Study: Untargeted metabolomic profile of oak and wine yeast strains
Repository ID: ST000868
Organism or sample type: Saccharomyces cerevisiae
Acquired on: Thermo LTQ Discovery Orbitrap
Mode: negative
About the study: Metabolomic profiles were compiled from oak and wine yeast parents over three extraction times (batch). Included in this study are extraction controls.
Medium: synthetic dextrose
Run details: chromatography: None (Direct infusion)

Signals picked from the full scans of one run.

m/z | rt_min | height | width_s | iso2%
163.909 | 0.65 | 7.6e4 | 3 | -
163.856 | 0.65 | 7.4e4 | 3 | -
72.856 | 0.65 | 6.3e4 | 4 | -
72.841 | 0.65 | 4.6e4 | 3 | -
72.845 | 0.65 | 4.0e4 | 3 | -
321.263 | 0.65 | 3.3e4 | 4 | -
163.992 | 0.66 | 9.1e4 | 5 | -
195.651 | 0.66 | 6.3e4 | 5 | -
655.996 | 0.67 | 3.5e5 | 2 | -
656.435 | 0.67 | 1.7e5 | 3 | -
163.980 | 0.67 | 8.8e4 | 4 | -
164.027 | 0.67 | 7.2e4 | 8 | -
72.905 | 0.67 | 5.8e4 | 3 | -
72.903 | 0.67 | 4.7e4 | 3 | -
72.910 | 0.67 | 4.6e4 | 3 | -
72.900 | 0.67 | 4.2e4 | 4 | -
72.922 | 0.67 | 3.7e4 | 2 | -
655.376 | 0.68 | 2.1e5 | 2 | -
326.621 | 0.68 | 1.3e5 | 3 | -
655.879 | 0.68 | 4.1e5 | 4 | -
656.115 | 0.68 | 2.9e5 | 3 | -
72.889 | 0.68 | 8.1e4 | 3 | -
164.055 | 0.68 | 6.0e4 | 3 | -
164.034 | 0.68 | 4.1e4 | 4 | -
72.915 | 0.68 | 3.5e4 | 3 | -
72.923 | 0.68 | 3.1e4 | 2 | -
656.341 | 0.69 | 3.1e5 | 2 | -
164.004 | 0.69 | 9.1e4 | 4 | -
72.890 | 0.69 | 5.5e4 | 4 | -
72.892 | 0.69 | 5.2e4 | 4 | -
72.908 | 0.69 | 4.1e4 | 3 | -
72.912 | 0.69 | 3.0e4 | 4 | -
164.045 | 0.70 | 4.8e4 | 3 | -
656.023 | 0.71 | 4.4e5 | 3 | -
164.009 | 0.71 | 7.9e4 | 4 | -
72.893 | 0.71 | 6.6e4 | 4 | -
163.924 | 0.72 | 9.7e4 | 3 | -
655.400 | 0.74 | 2.7e5 | 2 | -
